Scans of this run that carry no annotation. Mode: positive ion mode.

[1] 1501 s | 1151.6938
ProductMz | height
298.2778 | 9
367.4396 | 5
371.3014 | 15
453.3154 | 10
499.3801 | 11
568.3064 | 5
581.5436 | 34
654.5753 | 16
689.6255 | 4
699.7153 | 5
736.6677 | 82
782.7075 | 68
808.6916 | 4
854.8301 | 7
864.7356 | 21
937.7983 | 100
963.9411 | 7
1019.9156 | 13
1066.5813 | 4
1104.9106 | 24

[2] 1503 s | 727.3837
ProductMz | height
365.4401 | 7
366.3978 | 5
390.4741 | 7
391.8611 | 12
449.4249 | 7
463.5206 | 5
502.4918 | 14
505.5315 | 8
513.4122 | 6
518.7581 | 10
528.7585 | 5
533.8044 | 13
534.6295 | 13
543.7697 | 7
573.7162 | 11
586.6855 | 5
613.4608 | 6
619.9138 | 22
625.5415 | 6
628.7255 | 17
629.7479 | 10
634.6326 | 11
642.6840 | 8
643.3139 | 5
647.0225 | 11
655.5212 | 5
667.6852 | 100
668.7731 | 24
669.5241 | 43
670.5400 | 8
673.8390 | 5
684.5832 | 8
695.4954 | 13
697.2011 | 8
709.4781 | 20
710.7280 | 7

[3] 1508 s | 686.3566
ProductMz | height
184.0954 | 19
225.0463 | 16
309.1803 | 13
321.3141 | 25
336.2769 | 15
341.3499 | 26
408.3924 | 15
426.7424 | 29
430.2532 | 56
431.1190 | 24
448.2276 | 24
469.4235 | 23
518.3675 | 22
528.5294 | 17
535.5131 | 13
538.8047 | 35
554.4503 | 14
607.4265 | 14
612.5280 | 16
620.8744 | 38
626.6203 | 22
627.6255 | 14
628.5319 | 31
629.3875 | 15
635.0458 | 20
641.5491 | 21
642.6849 | 16
643.5408 | 16
646.9191 | 79
651.3726 | 22
655.9387 | 14
667.6130 | 15
668.6970 | 100
669.6015 | 93
670.3762 | 16
678.3456 | 14

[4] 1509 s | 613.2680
ProductMz | height
181.0259 | 8
189.0311 | 5
227.0466 | 6
245.0937 | 8
283.1092 | 12
313.1198 | 100
369.1824 | 33
501.1441 | 8
557.2056 | 76
613.2686 | 36

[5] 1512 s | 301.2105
ProductMz | height
103.9655 | 11
127.0825 | 7
164.1664 | 10
171.1692 | 15
173.0797 | 4
182.0804 | 6
184.9706 | 7
197.0496 | 12
205.2445 | 8
211.1054 | 10
227.1375 | 9
240.2455 | 77
241.2657 | 20
245.1584 | 14
255.2633 | 7
259.2224 | 26
265.3018 | 34
269.2057 | 6
283.3319 | 100
284.3127 | 40
295.2267 | 7

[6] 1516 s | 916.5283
ProductMz | height
298.1555 | 6
419.3550 | 10
499.3829 | 9
501.3709 | 15
702.5068 | 10
850.6478 | 10
880.6618 | 100

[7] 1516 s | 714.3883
ProductMz | height
181.0258 | 46
184.0735 | 5
189.0308 | 9
227.0466 | 9
245.0937 | 12
283.1089 | 19
313.1196 | 60
369.1823 | 100
501.1429 | 6
557.2057 | 57
613.2676 | 46
669.3297 | 10

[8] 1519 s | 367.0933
ProductMz | height
307.3226 | 5
308.9586 | 100
321.2743 | 7
340.0808 | 46
348.2591 | 6
349.2723 | 45

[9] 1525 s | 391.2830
ProductMz | height
113.0349 | 22
148.9359 | 93
166.9973 | 24
177.2081 | 4
195.1406 | 15
261.1554 | 16
279.1139 | 100
359.2906 | 4
373.3319 | 21
374.2655 | 8

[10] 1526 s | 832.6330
ProductMz | height
355.1889 | 5
576.3880 | 4
647.8247 | 5
649.6852 | 7
727.7323 | 4
745.7637 | 16
747.6352 | 4
771.8793 | 4
773.6868 | 28
814.8459 | 14
815.7795 | 100

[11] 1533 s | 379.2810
ProductMz | height
133.1111 | 5
137.1475 | 5
149.1008 | 8
235.2976 | 6
276.1736 | 5
291.2735 | 11
295.2117 | 7
296.1490 | 5
306.3579 | 8
318.0916 | 8
319.2746 | 100
320.3353 | 16
333.3497 | 5
336.4188 | 11
337.2507 | 17
356.4359 | 10
362.2187 | 19
363.2418 | 12

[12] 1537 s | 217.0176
ProductMz | height
117.0269 | 7
145.0971 | 11
155.1026 | 81
157.0851 | 95
158.0087 | 9
173.0807 | 52
175.1577 | 5
176.1266 | 11
189.2003 | 5
199.2108 | 100
199.8589 | 19

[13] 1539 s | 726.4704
ProductMz | height
184.1818 | 7
216.1405 | 13
298.2280 | 4
299.3038 | 4
376.1299 | 9
433.2512 | 17
433.9471 | 7
467.7271 | 5
468.5383 | 5
476.7368 | 30
477.4299 | 12
499.4244 | 8
500.3934 | 5
517.8563 | 40
518.5596 | 29
533.7645 | 12
534.5153 | 18
575.1569 | 100
576.1583 | 26
618.7809 | 81
619.6090 | 19
628.6688 | 7
655.5776 | 4
659.8817 | 10
660.6299 | 5
666.6243 | 14
667.6102 | 20
675.7508 | 40
676.6415 | 5

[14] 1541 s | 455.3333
ProductMz | height
124.9910 | 4
199.0182 | 8
201.1186 | 4
205.1171 | 5
213.1542 | 13
236.0962 | 7
237.2542 | 4
253.2279 | 6
285.1108 | 10
308.9225 | 9
324.2832 | 6
339.2370 | 6
367.2964 | 5
373.2873 | 10
383.3086 | 6
385.2746 | 5
395.1711 | 100
396.4052 | 13
397.2616 | 17
409.3277 | 4
410.4526 | 9
412.1541 | 5
413.1812 | 10
414.2157 | 10
419.3171 | 6
423.2416 | 12
437.3369 | 85
438.4012 | 41

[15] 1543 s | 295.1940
ProductMz | height
115.0764 | 1
140.8540 | 1
145.8090 | 1
207.1027 | 1
211.9319 | 1
230.0344 | 1
239.1800 | 1
277.2185 | 1
295.1941 | 100

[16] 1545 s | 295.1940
ProductMz | height
99.1126 | 4
123.1066 | 6
125.0980 | 4
139.0203 | 6
152.9329 | 6
154.9917 | 5
157.0598 | 7
161.1440 | 5
225.1595 | 11
233.2477 | 8
235.1472 | 24
237.1864 | 15
238.1301 | 12
239.2143 | 5
249.2213 | 11
254.2296 | 6
263.2254 | 6
277.2327 | 100
278.2418 | 34
281.2562 | 6

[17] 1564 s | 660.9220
ProductMz | height
283.1904 | 7
334.9000 | 6
371.3331 | 12
375.9608 | 9
429.2328 | 9
476.5841 | 100
477.4879 | 5
487.1033 | 14
510.7258 | 17
512.1866 | 6
515.3539 | 12
517.9302 | 11
521.3282 | 7
532.3317 | 11
536.4825 | 5
548.5094 | 7
562.0132 | 7
565.6041 | 11
569.0955 | 12
571.3891 | 11
574.8560 | 16
576.6440 | 18
587.9479 | 5
589.7788 | 8
601.3599 | 26
611.3621 | 14
618.0766 | 12
619.1277 | 8
623.4514 | 5
625.5389 | 6
628.6763 | 7
639.4300 | 14
642.7734 | 35
643.6210 | 53
644.8674 | 9
652.2891 | 10

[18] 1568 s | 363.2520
ProductMz | height
89.0585 | 7
133.0307 | 16
141.1676 | 5
146.9920 | 6
148.8889 | 9
177.1357 | 12
187.0023 | 12
193.1560 | 10
195.1774 | 33
196.8976 | 6
219.2060 | 5
234.2181 | 6
237.0559 | 5
247.0964 | 100
257.2897 | 12
265.1229 | 43
275.1763 | 8
279.2552 | 7
280.9794 | 6
288.3407 | 4
317.7981 | 19
322.2306 | 6
331.3574 | 21
345.4228 | 46
351.3709 | 8
354.2196 | 5

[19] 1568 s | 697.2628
ProductMz | height
165.0825 | 1
198.1544 | 1
203.2347 | 1
225.7677 | 1
296.9659 | 1
348.7779 | 1
419.4577 | 1
433.5250 | 1
444.9822 | 15
577.5198 | 2
579.3196 | 1
599.5060 | 1
611.2334 | 1
634.4285 | 1
661.2092 | 1
697.2629 | 100

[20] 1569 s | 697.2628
ProductMz | height
311.2963 | 5
416.2414 | 5
426.8929 | 7
445.0496 | 100
446.1164 | 9
553.2485 | 4
556.4583 | 4
573.6451 | 15
577.7723 | 16
596.8455 | 4
598.0531 | 7
599.7006 | 72
634.8790 | 5
637.5464 | 12
638.5189 | 8
639.9355 | 14
655.6219 | 9
667.4625 | 5
678.7529 | 11
679.7719 | 16
680.6909 | 7
685.2122 | 13

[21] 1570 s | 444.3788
ProductMz | height
147.9725 | 10
159.1609 | 9
204.1751 | 14
213.1046 | 19
243.1299 | 16
301.3647 | 9
304.3217 | 8
315.9882 | 8
323.3303 | 22
325.3089 | 15
333.2400 | 12
341.1523 | 10
345.3677 | 8
346.3774 | 8
351.1593 | 16
355.3479 | 14
359.2177 | 7
363.3453 | 27
370.2977 | 16
376.0406 | 8
381.3926 | 17
384.2938 | 37
385.2847 | 7
386.2003 | 23
386.9582 | 8
387.9451 | 23
395.3615 | 15
401.7361 | 10
402.8516 | 37
409.4222 | 42
412.8705 | 6
426.3833 | 86
427.2836 | 100
427.9334 | 26
429.2271 | 64
431.2930 | 27

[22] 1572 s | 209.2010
ProductMz | height
94.9890 | 8
109.0957 | 14
125.0643 | 4
149.0249 | 19
167.0424 | 5
173.1256 | 18
177.0877 | 7
181.8341 | 7
191.1106 | 100
192.0897 | 8

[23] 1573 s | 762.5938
ProductMz | height
183.9972 | 100
185.0417 | 19
185.9927 | 6
446.9253 | 4
577.7132 | 42
621.7055 | 4
651.3550 | 4
675.7057 | 5
707.5392 | 49
762.5948 | 8

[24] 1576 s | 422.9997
ProductMz | height
133.0856 | 1
151.0153 | 2
163.0153 | 18
209.1381 | 1
260.9919 | 8
322.9484 | 1
340.9600 | 1
392.9899 | 13
405.3732 | 1
423.0000 | 100

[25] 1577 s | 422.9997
ProductMz | height
151.1172 | 6
209.0931 | 47
309.2774 | 5
335.2269 | 5
338.1034 | 6
349.3677 | 7
362.3557 | 6
363.3080 | 19
365.2971 | 9
367.2259 | 7
377.2931 | 5
380.2609 | 4
381.3367 | 5
387.3980 | 23
393.0233 | 13
404.3330 | 8
405.4783 | 100
406.2820 | 4
414.8468 | 24

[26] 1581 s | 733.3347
ProductMz | height
184.1440 | 100
185.0672 | 10
420.5162 | 7
483.2832 | 10
500.3881 | 5
503.5018 | 9
519.9510 | 8
525.4998 | 9
532.8251 | 26
547.5889 | 6
550.6553 | 4
565.5194 | 5
575.1175 | 6
579.9963 | 6
585.9626 | 16
592.8759 | 10
608.9540 | 5
611.5883 | 4
613.6678 | 10
635.7641 | 24
644.2825 | 5
648.0918 | 24
658.1588 | 10
673.4995 | 5
675.7123 | 7
677.0300 | 4
697.3224 | 5
698.7883 | 7
699.6852 | 7
710.1092 | 6
711.8302 | 11
714.7520 | 8
715.7617 | 18
716.6926 | 38
717.5386 | 5
718.2380 | 9

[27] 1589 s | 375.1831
ProductMz | height
209.0162 | 6
224.9965 | 7
255.2505 | 4
277.1091 | 46
291.1254 | 13
293.0983 | 19
295.1736 | 15
309.1875 | 23
311.1426 | 11
315.2306 | 5
357.3602 | 16
359.1613 | 100

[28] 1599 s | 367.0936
ProductMz | height
128.9552 | 100
283.8828 | 77
309.8125 | 66
327.7584 | 65
349.2152 | 93
351.9305 | 83

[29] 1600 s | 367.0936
ProductMz | height
123.0217 | 4
284.9037 | 9
293.3112 | 4
307.1330 | 5
308.9929 | 100
327.0941 | 4
335.3617 | 8
340.0138 | 41
349.2939 | 53
350.2658 | 5

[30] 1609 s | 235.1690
ProductMz | height
95.0607 | 12
109.1399 | 11
123.0334 | 12
130.0547 | 9
139.1735 | 11
175.1055 | 11
175.9603 | 12
179.1931 | 36
193.1057 | 40
194.1529 | 11
199.1816 | 6
217.2515 | 100

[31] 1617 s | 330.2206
ProductMz | height
83.9833 | 5
123.0137 | 5
130.0254 | 13
153.0239 | 7
154.1159 | 17
169.0939 | 7
176.9751 | 11
177.8547 | 9
185.0146 | 4
198.1895 | 9
203.2403 | 4
252.1270 | 10
255.0480 | 9
256.1664 | 9
269.2730 | 7
270.2965 | 100
272.1282 | 35
287.0670 | 10
301.1674 | 7
312.2206 | 41
313.2837 | 11

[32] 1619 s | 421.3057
ProductMz | height
109.0974 | 5
111.1413 | 9
125.0917 | 13
155.0245 | 54
167.1718 | 5
179.2305 | 5
181.0529 | 5
182.0899 | 6
189.1919 | 6
191.2082 | 8
206.2531 | 6
207.2116 | 5
221.1032 | 5
239.2566 | 12
270.1958 | 5
277.2651 | 6
278.7134 | 5
283.2776 | 5
299.2943 | 5
333.9425 | 7
336.2638 | 5
337.1367 | 11
343.3055 | 5
344.1312 | 6
345.2428 | 8
361.1902 | 38
363.1049 | 5
371.2824 | 5
377.3204 | 10
380.3397 | 5
383.4233 | 4
393.2104 | 15
402.4448 | 5
403.4597 | 100
404.2611 | 24
413.3157 | 8

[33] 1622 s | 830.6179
ProductMz | height
311.3455 | 96
355.3355 | 6
443.4342 | 6
771.7058 | 5
812.9224 | 12
813.7632 | 100

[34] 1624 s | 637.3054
ProductMz | height
337.1111 | 5
393.0992 | 13
525.2672 | 11
581.3306 | 100
629.0493 | 12

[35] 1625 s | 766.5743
ProductMz | height
183.9966 | 100
385.2761 | 20
526.5539 | 17
603.3569 | 5
625.7431 | 22
643.0719 | 4
659.7286 | 8
668.7156 | 4
676.6694 | 4
681.4215 | 4
695.9985 | 5
707.7278 | 27
734.6298 | 6
749.0876 | 5
749.7021 | 19
751.7604 | 6

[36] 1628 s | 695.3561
ProductMz | height
161.1260 | 8
233.2860 | 8
267.0531 | 7
361.0435 | 21
375.8766 | 8
407.4157 | 9
409.2214 | 8
418.1457 | 14
423.7955 | 8
523.8407 | 8
551.4540 | 8
570.6911 | 31
571.9122 | 7
575.8952 | 15
577.1046 | 8
578.1273 | 8
579.7896 | 9
593.7272 | 8
597.7259 | 100
605.3466 | 9
607.8637 | 43
611.3130 | 8
612.4254 | 22
624.7635 | 11
628.6414 | 15
637.4929 | 37
638.5052 | 24
645.4029 | 23
651.6044 | 15
652.4470 | 10
660.7077 | 7
662.6124 | 16
665.6792 | 20
669.4090 | 8
677.6249 | 40
678.6371 | 15

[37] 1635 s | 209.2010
ProductMz | height
117.0728 | 10
125.1468 | 8
145.0889 | 11
147.1081 | 12
149.1871 | 10
151.0971 | 7
163.1623 | 6
168.1204 | 6
174.0522 | 12
191.1010 | 100

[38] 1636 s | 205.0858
ProductMz | height
99.0337 | 39
101.8813 | 42
151.8315 | 41
162.9283 | 100
163.9675 | 60
164.9211 | 71
187.9242 | 55

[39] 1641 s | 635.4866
ProductMz | height
173.1149 | 20
231.1984 | 5
233.1310 | 5
269.8247 | 8
298.8241 | 24
313.7172 | 5
319.8690 | 4
347.3771 | 11
356.8586 | 9
405.3322 | 9
406.3021 | 4
462.8198 | 7
463.5139 | 5
530.0811 | 10
530.8750 | 8
532.5481 | 4
541.5486 | 4
596.7006 | 6
617.5063 | 23
618.5200 | 27
620.1323 | 6
627.2010 | 100

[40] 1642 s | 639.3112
ProductMz | height
177.1945 | 10
252.2268 | 10
339.2024 | 10
371.1955 | 9
373.2516 | 10
382.6682 | 9
384.7401 | 9
393.2018 | 19
394.1958 | 19
395.1326 | 21
469.4954 | 17
470.4393 | 9
491.4918 | 11
502.2223 | 9
504.5318 | 30
506.5483 | 11
511.4881 | 11
517.4678 | 19
525.4197 | 27
526.3807 | 9
527.3299 | 10
538.8203 | 38
546.8885 | 17
576.6291 | 10
582.4393 | 51
583.3784 | 100
593.4992 | 13
597.1156 | 11
603.3664 | 15
607.4924 | 12
608.4192 | 11
612.5557 | 8
621.4653 | 23
622.6826 | 9
630.5469 | 34
634.2869 | 13

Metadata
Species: Papio anubis
Instrument: LTQ Orbitrap Velos (Thermo Scientific)
Run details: material: fetal cardiac tissue
Data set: MetaboLights MTBLS426 - GNPS Sexual dimorphism in the fetal cardiac response to maternal nutrient restriction.
Keywords: Papio anubis
